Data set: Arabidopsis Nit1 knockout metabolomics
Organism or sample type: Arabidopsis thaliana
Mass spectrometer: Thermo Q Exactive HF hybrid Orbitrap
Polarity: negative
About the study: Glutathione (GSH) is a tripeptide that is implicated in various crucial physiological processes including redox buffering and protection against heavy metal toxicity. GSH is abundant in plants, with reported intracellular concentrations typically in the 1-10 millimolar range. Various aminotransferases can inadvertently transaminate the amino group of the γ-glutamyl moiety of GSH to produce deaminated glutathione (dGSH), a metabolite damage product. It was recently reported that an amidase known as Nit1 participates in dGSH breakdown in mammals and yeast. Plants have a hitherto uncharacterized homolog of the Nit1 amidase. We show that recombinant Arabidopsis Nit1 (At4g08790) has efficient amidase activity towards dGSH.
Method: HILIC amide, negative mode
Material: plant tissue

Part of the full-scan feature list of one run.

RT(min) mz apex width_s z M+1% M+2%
10.24 101.0232 9.9e5 3 - - -
10.24 96.9685 6.2e5 2 - - -
10.27 243.8992 4.1e5 7 - - -
10.27 115.0025 3.1e5 7 - - -
10.28 128.0342 1.8e6 50 - - -
10.28 214.8796 1.4e6 6 - - -
10.28 241.8989 1.3e6 7 - - -
10.28 101.0232 1.0e6 4 1 5 -
10.28 240.9020 3.1e5 7 - - -
10.30 192.9583 1.6e6 7 1 13 15
10.31 322.9171 3.8e5 9 - - -
10.31 305.9270 3.1e5 8 - - -
10.33 146.9611 7.7e5 10 - - -
10.33 288.9367 3.4e5 8 - - -
10.33 161.0447 3.0e5 4 - - -
10.33 208.9361 4.2e6 9 1 2 2
10.33 304.9143 1.8e6 9 - - -
10.33 191.9457 1.5e6 17 1 3 2
10.33 178.9483 5.6e5 10 1 2 -
10.33 434.8723 5.2e5 6 1 4 -
10.37 321.9044 7.9e5 12 1 4 -
10.37 96.9589 6.6e5 4 - - -
10.37 338.8946 4.0e5 15 - - -
10.37 197.8893 3.8e5 21 - - -
10.41 96.9590 5.0e5 2 - - -
10.42 101.0232 1.1e6 7 - - -
10.45 133.0132 4.3e5 3 - - -
10.45 161.0447 3.1e5 42 - - -
10.48 224.9086 5.9e5 124 1 11 -
10.49 209.9487 2.4e6 18 1 13 14
10.49 101.0232 9.9e5 13 - - -
10.54 112.9846 4.6e5 4 1 2 -
10.57 96.9686 4.7e5 3 - - -
10.59 168.8863 4.1e5 8 - - -
10.61 96.9684 5.0e5 7 - - -
10.61 170.8325 4.9e5 25 1 7 -
10.64 112.9846 4.4e5 3 1 2 12
10.64 96.9589 4.3e5 4 - - -
10.67 168.8355 3.4e5 24 - - -
10.71 96.9684 4.8e5 3 - - -
10.71 96.9591 3.8e5 2 - - -
10.76 201.8474 3.0e5 56 - - -
10.77 96.9589 4.2e5 8 - - -
10.80 197.8517 1.4e6 65 1 7 48
10.80 195.8547 1.2e6 65 - - -
10.80 101.0232 1.0e6 5 - - -
10.80 112.9845 5.6e5 13 - - -
10.80 222.8739 5.5e5 87 - - -
10.80 240.9020 5.1e5 124 - - -
10.81 168.8863 7.0e5 17 - - -
10.85 101.0232 9.7e5 1 - - -
10.85 112.9846 5.3e5 2 - - -
10.92 101.0232 9.9e5 8 - - -
10.98 133.0132 1.8e6 45 1 4 1
10.98 101.0232 9.4e5 3 - - -
10.98 111.0076 4.1e5 3 1 6 -
11.00 111.0076 3.1e5 12 - - -
11.01 96.9686 4.7e5 3 - - -
11.02 101.0232 9.1e5 3 - - -
11.09 168.8863 7.2e5 15 - - -
11.11 101.0232 8.6e5 4 - - -
11.12 112.9846 5.2e5 2 1 4 -
11.17 101.0232 9.7e5 1 - - -
11.22 112.9845 5.8e5 11 - - -
11.27 96.9589 3.0e5 18 - - -
11.30 101.0232 1.0e6 12 - - -
11.30 224.8709 4.5e5 92 - - -
11.30 161.0447 2.9e5 31 - - -
11.30 132.8668 2.9e5 6 - - -
11.37 112.9845 5.5e5 4 - - -
11.41 132.8668 2.8e5 2 - - -
11.42 170.8833 3.3e5 32 - - -
11.43 146.9377 4.5e5 50 1 2 -
11.43 96.9589 2.9e5 12 - - -
11.44 101.0232 9.7e5 10 - - -
11.44 112.9845 5.2e5 4 - - -
11.44 132.8668 2.8e5 5 - - -
11.56 101.0232 9.7e5 7 - - -
11.61 101.0232 1.0e6 12 - - -
11.61 112.9845 5.2e5 6 - - -
11.64 180.9728 9.8e5 39 - - -
11.64 178.9771 6.9e5 40 - - -
11.64 146.9377 4.7e5 41 - - -
11.67 206.9723 4.4e5 41 1 7 -
11.67 96.9684 4.2e5 4 - - -
11.67 154.9733 2.9e5 26 - - -
11.68 168.8863 1.2e6 35 - - -
11.69 190.9279 5.5e5 96 - - -
11.69 122.8929 2.7e5 98 - - -
11.75 96.9684 4.2e5 6 - - -
11.76 112.9845 5.8e5 22 - - -
11.78 170.8833 4.1e5 26 - - -
11.80 101.0232 9.2e5 2 - - -
11.80 132.8668 3.5e5 13 - - -
11.81 195.9055 2.4e6 79 1 3 -
11.81 168.8862 1.3e6 19 - - -
11.81 239.9036 1.1e6 79 - - -
11.81 212.8843 6.2e5 105 - - -
11.83 103.9188 2.8e5 17 - - -
11.85 186.8970 2.7e5 100 - - -
